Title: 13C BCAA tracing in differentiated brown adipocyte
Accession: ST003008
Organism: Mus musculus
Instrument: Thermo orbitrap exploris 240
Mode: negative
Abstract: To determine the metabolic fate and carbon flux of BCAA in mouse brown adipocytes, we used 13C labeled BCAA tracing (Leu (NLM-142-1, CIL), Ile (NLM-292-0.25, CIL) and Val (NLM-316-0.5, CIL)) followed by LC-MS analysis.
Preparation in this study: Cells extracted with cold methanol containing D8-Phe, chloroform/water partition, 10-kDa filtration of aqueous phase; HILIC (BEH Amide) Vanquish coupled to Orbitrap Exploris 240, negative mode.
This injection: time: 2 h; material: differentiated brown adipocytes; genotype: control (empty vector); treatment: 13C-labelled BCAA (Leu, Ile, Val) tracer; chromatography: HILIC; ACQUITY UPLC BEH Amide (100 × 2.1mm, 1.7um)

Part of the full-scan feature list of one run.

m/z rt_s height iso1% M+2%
371.0420 408 7.0e4 - -
112.9856 409 9.0e5 - -
104.0351 409 4.6e5 - -
215.1401 409 3.8e5 - -
249.0469 409 3.4e5 13 14
315.1199 409 3.2e5 - -
319.0273 409 2.5e5 - -
127.0513 409 2.0e5 - -
289.0396 409 1.3e5 - -
335.0952 409 1.0e5 - -
477.1192 409 8.8e4 - -
417.0978 409 8.6e4 - -
118.0138 409 2.6e5 - -
197.0068 409 7.8e4 - -
161.0567 409 7.6e4 - -
272.0865 410 5.4e5 11 19
74.0248 410 4.3e5 - -
278.0006 411 5.9e5 - -
186.0384 411 5.5e5 6 -
245.0755 411 1.9e5 - -
72.0091 411 1.6e5 - -
268.0415 411 1.3e5 - -
208.0204 411 1.2e5 - -
290.0236 411 1.1e5 15 -
350.0441 411 1.0e5 - -
320.0476 411 8.4e4 - -
284.0988 411 8.0e4 - -
144.0278 411 7.8e4 - -
372.0260 411 6.9e4 - -
155.0018 412 6.9e5 - -
280.1039 412 1.7e5 - -
131.0462 413 1.6e5 - -
218.0670 413 1.2e5 - -
182.9968 414 2.2e5 - -
103.0311 414 9.3e5 - -
117.0194 414 5.5e5 - -
145.0507 414 2.2e5 - -
205.0094 414 1.3e5 21 17
139.0377 414 1.2e5 - -
119.0260 414 9.0e4 - -
245.0020 414 8.6e4 21 -
142.0122 414 8.2e4 - -
295.0429 415 2.9e5 9 9
214.0486 415 2.4e5 - -
146.9935 415 1.5e5 - -
443.1405 415 1.2e5 - -
506.1364 415 8.9e4 15 -
317.0249 415 8.2e4 - -
243.0623 416 8.3e4 - -
120.0294 417 1.7e5 14 -
73.0295 419 3.9e5 10 7
131.0350 419 3.0e5 - -
324.0509 419 1.1e5 - -
242.0800 420 5.6e5 - -
188.0564 420 3.7e5 - -
253.0095 420 3.6e5 - -
398.1192 420 2.9e5 9 -
179.0381 420 1.3e5 - -
480.1228 420 1.2e5 - -
400.0987 420 1.2e5 - -
171.0063 420 1.1e5 - -
420.1015 420 1.0e5 - -
338.0989 420 9.8e4 - -
302.1012 420 9.1e4 - -
112.9856 421 8.6e5 - -
193.0354 421 7.7e5 - -
330.0767 421 3.6e5 - -
232.9791 421 1.2e5 - -
336.0510 421 1.0e5 - -
172.9579 422 7.6e5 - -
235.9536 422 3.7e5 - -
313.9312 422 1.2e5 - -
154.0622 424 8.4e5 15 -
129.0193 424 4.2e5 - -
506.1363 424 3.1e5 - -
318.0766 424 9.6e5 - -
340.0578 424 4.1e5 - -
135.9805 424 4.0e5 - -
202.0727 424 2.5e5 - -
299.0063 424 2.3e5 - -
443.1405 424 2.2e5 - -
165.0404 424 1.3e5 - -
349.0748 424 8.9e4 - -
447.0346 424 7.0e4 - -
222.0620 425 9.4e5 - -
547.1687 425 9.2e5 - -
223.0200 425 9.0e5 - -
283.0298 425 8.5e5 - -
217.0030 425 7.2e5 10 -
145.0619 425 7.0e5 16 24
325.1255 425 5.1e5 23 -
236.0776 425 4.5e5 - -
201.0255 425 4.4e5 18 22
305.0233 425 4.4e5 - -
200.0330 425 3.4e5 - -
156.9908 425 3.2e5 - -
343.0618 425 2.6e5 - -
173.0932 425 2.6e5 - -
328.9846 425 2.3e5 - -
321.0805 425 2.1e5 - -
131.0462 425 2.0e5 - -
159.0298 425 2.0e5 - -
293.1759 425 1.9e5 - -
463.0931 425 1.9e5 - -
99.0087 425 1.9e5 - -
387.0258 425 1.9e5 - -
130.0510 425 1.7e5 - -
164.0387 425 1.7e5 - -
365.0315 425 1.6e5 - -
344.1015 425 1.6e5 - -
381.0090 425 1.6e5 - -
325.0771 425 1.6e5 - -
78.9588 425 1.3e5 - -
116.0354 425 1.3e5 - -
72.9931 425 1.2e5 - -
125.0245 425 1.2e5 - -
258.9823 425 1.1e5 - -
311.1099 425 1.1e5 - -
262.9553 425 1.1e5 - -
85.0294 425 1.0e5 - -
253.0564 425 1.0e5 - -
320.9970 425 8.6e4 - -
221.0122 425 8.5e4 - -
321.0680 425 8.1e4 - -
285.9713 425 7.7e4 - -
366.1085 426 1.0e6 17 50
87.0087 426 7.5e5 - -
119.0350 426 4.3e5 11 -
261.0593 426 3.9e5 - -
266.0881 426 3.9e5 - -
203.0743 426 3.3e5 - -
181.9860 426 3.0e5 - -
114.0197 426 3.0e5 - -
191.0197 426 2.9e5 - -
115.0037 426 2.7e5 - -
334.1259 426 2.4e5 - -
199.0013 426 2.4e5 - -
203.0869 426 2.1e5 - -
282.0336 426 1.9e5 - -
324.0939 426 1.8e5 - -
163.0248 426 1.8e5 - -
158.0094 426 1.6e5 - -
331.0447 426 1.5e5 - -
365.0892 426 1.4e5 - -
324.0509 426 1.3e5 - -
184.0284 426 1.3e5 - -
166.9837 426 1.2e5 - -
203.9680 426 1.2e5 - -
333.1306 426 9.4e4 - -
136.9645 427 4.7e5 - -
269.0879 427 1.6e5 - -
260.9804 427 9.0e4 - -
116.0717 427 7.6e4 - -
100.9880 427 7.6e4 - -
278.9815 428 4.9e5 - -
228.0490 428 3.9e5 - -
326.1095 428 3.8e5 - -
217.0466 428 3.2e5 - -
416.1407 428 2.4e5 - -
361.0067 428 1.8e5 - -
156.0303 428 1.5e5 - -
299.0259 428 8.3e4 - -
252.0377 428 7.0e4 - -
181.9860 429 9.3e5 6 -
130.0421 429 7.8e5 - -
168.0278 429 6.2e5 - -
339.0691 429 5.9e5 22 14
263.0797 429 3.8e5 - -
150.0593 429 3.6e5 - -
336.0510 429 3.2e5 - -
506.0979 429 2.5e5 - -
320.0112 429 1.5e5 - -
147.0431 429 1.4e5 - -
361.0511 429 1.4e5 - -
247.9779 429 1.3e5 - -
333.0619 429 1.3e5 - -
170.0345 429 1.1e5 - -
564.0874 429 9.2e4 - -
230.0557 429 8.6e4 - -
353.0279 429 7.6e4 - -
96.9697 429 7.4e4 - -
245.9712 430 4.1e5 - -
163.0026 430 3.7e5 - -
451.1139 430 2.7e5 - -
293.0992 430 2.5e5 - -
183.9707 430 2.4e5 - -
98.0247 430 2.4e5 - -
160.0251 430 2.2e5 - -
78.9590 430 2.1e5 - -
295.1060 430 1.5e5 - -
353.0362 430 1.4e5 - -
201.9813 430 1.3e5 - -
145.0143 430 1.1e5 - -
488.1621 430 8.5e4 - -
320.0559 430 8.5e4 - -
330.0404 430 8.2e4 - -
286.0505 430 7.9e4 - -
260.0711 430 7.8e4 - -
380.0587 430 7.7e4 - -
215.9605 430 7.3e4 - -
521.1327 430 7.3e4 - -
272.8833 430 7.1e4 - -
112.9856 430 1.0e6 - -
475.1116 430 7.0e5 - -
497.0936 430 6.5e5 24 27
305.0451 430 3.6e5 12 -
367.0561 430 3.3e5 - -
477.1180 430 2.5e5 15 -
309.0399 430 2.5e5 - -
123.9021 430 2.5e5 - -
321.0877 430 2.2e5 - -
272.0890 430 1.7e5 - -
114.9363 430 1.6e5 - -
331.0720 430 1.4e5 - -
290.1271 430 1.4e5 - -
243.0623 430 1.3e5 - -
519.0754 430 1.3e5 - -
611.1448 430 1.2e5 - -
442.0326 430 7.0e4 - -
207.0511 431 4.7e5 - -
119.0350 431 4.6e5 - -
657.1249 431 4.6e5 26 -
121.0885 431 4.0e5 - -
307.0746 431 2.9e5 - -
679.1064 431 1.9e5 25 -
406.0014 431 1.8e5 - -
344.0319 431 1.5e5 - -
258.0733 431 1.0e5 - -
489.0700 431 9.4e4 - -
229.0119 431 7.8e4 - -
391.0537 431 7.7e4 - -
116.9345 431 7.7e4 - -
125.9003 431 7.6e4 - -
276.0296 431 7.6e4 - -
350.0399 432 2.1e5 - -
279.0350 432 2.0e5 9 -
410.0612 432 1.7e5 - -
155.0018 433 9.3e5 - -
438.0823 433 1.9e5 17 -
233.0475 433 1.7e5 - -
301.0656 433 1.5e5 - -
241.0119 433 1.4e5 - -
112.9856 434 8.7e5 - -
289.0179 434 5.3e5 12 -
71.0138 434 4.3e5 6 -
235.9916 434 4.0e5 5 33
461.0959 434 4.0e5 15 -
483.0778 434 3.3e5 16 8
462.0798 434 2.3e5 16 -
331.9479 434 2.1e5 - -
484.0619 434 2.1e5 - -
232.9395 434 1.8e5 - -
315.9645 434 1.7e5 22 -
278.0319 434 1.6e5 - -
570.0762 434 1.5e5 - -
321.0638 434 1.1e5 - -
267.0358 434 1.0e5 - -
312.0018 434 8.8e4 - -
291.0436 434 7.1e4 - -
274.0254 435 1.0e6 12 53
88.0404 435 4.1e5 - -
313.9691 435 4.0e5 - -
386.9689 435 2.8e5 - -
72.9931 435 2.3e5 - -
443.0530 435 2.0e5 19 13
135.0403 435 1.6e5 - -
310.0157 435 1.5e5 15 -
327.0019 435 1.2e5 - -
231.9555 435 1.2e5 - -
392.9422 435 1.2e5 - -
331.0438 435 1.1e5 - -
357.0119 435 1.0e5 - -
304.0077 435 8.9e4 - -
331.9977 435 7.9e4 - -
638.0976 435 7.7e4 32 -
265.0679 435 7.1e4 - -
118.0138 435 7.1e4 - -
437.0985 435 7.0e4 - -
442.0690 435 4.1e5 23 18
619.0704 435 1.8e5 20 -
464.0509 435 1.7e5 26 -
303.0237 435 1.3e5 - -
133.0058 435 1.1e5 - -
597.0890 435 9.0e4 - -
132.0335 435 8.5e4 - -
290.0601 435 7.5e4 - -
641.0525 435 7.0e4 - -
458.0431 435 7.0e4 - -
309.0318 436 4.5e5 18 7
214.0333 436 3.7e5 9 -
154.0122 436 2.4e5 7 -
316.0611 436 1.3e5 - -
247.9711 436 1.2e5 - -
486.0328 436 8.3e4 - -
331.0137 437 2.2e5 - -
251.9893 437 1.1e5 - -
325.0058 437 7.5e4 - -
236.0153 438 5.2e5 9 4
217.0078 438 3.8e5 - -
203.0310 438 2.0e5 - -
412.0683 440 2.4e5 - -
428.0574 440 1.5e5 - -
486.0432 440 1.3e5 - -
355.0407 440 1.2e5 - -
217.9918 440 1.6e5 - -
318.0185 440 1.6e5 15 -
563.0324 442 1.0e5 - -
272.0542 443 4.0e5 - -
386.0330 443 2.0e5 - -
226.9963 443 1.7e5 - -
198.0173 443 1.1e5 - -
294.0362 443 9.6e4 - -
244.0075 443 7.3e4 - -
542.0809 445 2.5e5 14 -
564.0629 445 7.0e4 - -
146.9660 445 1.7e5 - -
246.9812 445 1.0e5 - -
305.0233 445 7.7e4 - -
534.0972 446 2.4e5 - -
223.0200 446 1.7e5 8 -
258.0467 446 8.8e4 - -
258.0385 447 2.7e5 - -
308.0560 447 2.7e5 - -
175.0360 448 6.8e5 8 -
238.8701 448 1.4e5 - -
272.0889 448 1.3e5 - -
343.0688 449 5.8e5 11 -
101.0244 449 5.0e5 - -
240.8708 449 1.8e5 - -
425.0722 449 1.2e5 - -
365.0508 449 9.0e4 - -
239.8715 449 7.6e4 - -
242.8728 449 7.1e4 - -
374.0660 449 3.4e5 - -
179.0381 449 1.4e5 - -
202.0358 449 1.4e5 - -
455.0619 449 7.0e4 - -
236.8705 449 6.9e4 - -
353.0768 450 6.9e5 10 4
304.1152 450 2.8e5 19 21
399.0460 450 2.0e5 - -
375.0588 450 1.1e5 - -
403.5554 450 1.0e5 27 -
320.0559 450 8.3e4 - -
110.9853 451 1.0e6 - -
78.9590 451 3.8e5 - -
192.9883 451 2.1e5 - -
237.8712 451 1.2e5 - -
234.8722 451 1.2e5 - -
243.0987 451 1.1e5 - -
188.9626 451 1.1e5 - -
274.9916 452 1.0e5 - -
435.0848 452 9.7e4 - -
266.9400 452 8.9e4 - -
482.1450 453 2.7e5 20 -
219.0623 453 1.2e5 - -
307.1149 453 8.8e4 - -
504.1264 453 8.3e4 - -
296.9735 453 8.0e4 - -
235.9536 454 8.1e5 - -
313.9311 454 2.8e5 20 11
440.1323 454 2.7e5 16 -
116.9286 454 2.3e5 - -
278.0006 454 2.1e5 - -
236.9531 454 1.5e5 - -
219.5626 454 1.0e5 - -
299.0063 454 9.4e4 - -
154.9474 454 9.1e4 - -
181.0094 454 7.1e4 - -
172.9579 454 6.4e5 - -
154.0622 454 2.2e5 7 -
225.0994 454 1.5e5 - -
208.9346 454 1.1e5 - -
232.9791 454 9.3e4 - -
283.0287 454 8.9e4 - -
196.9943 454 8.6e4 - -
203.0674 454 8.5e4 - -
174.0125 455 1.0e6 13 26
188.0200 455 2.5e5 - -
130.0227 456 5.8e5 18 -
96.9600 456 4.7e5 - -
288.9498 456 1.4e5 - -
563.1239 457 8.4e5 19 8
112.9856 457 8.4e5 - -
85.0295 457 5.6e5 - -
111.0088 457 5.4e5 - -
537.0968 457 4.7e5 18 -
314.9655 457 4.3e5 - -
216.9090 457 4.2e5 - -
270.9254 457 3.4e5 - -
312.8557 457 2.6e5 - -
200.9452 457 1.8e5 - -
310.8550 457 1.8e5 - -
306.8571 457 1.5e5 - -
210.9105 457 1.4e5 - -
112.0122 457 1.4e5 - -
309.8561 457 1.3e5 - -
428.0587 457 1.3e5 - -
86.0328 457 1.2e5 - -
466.0052 457 1.2e5 - -
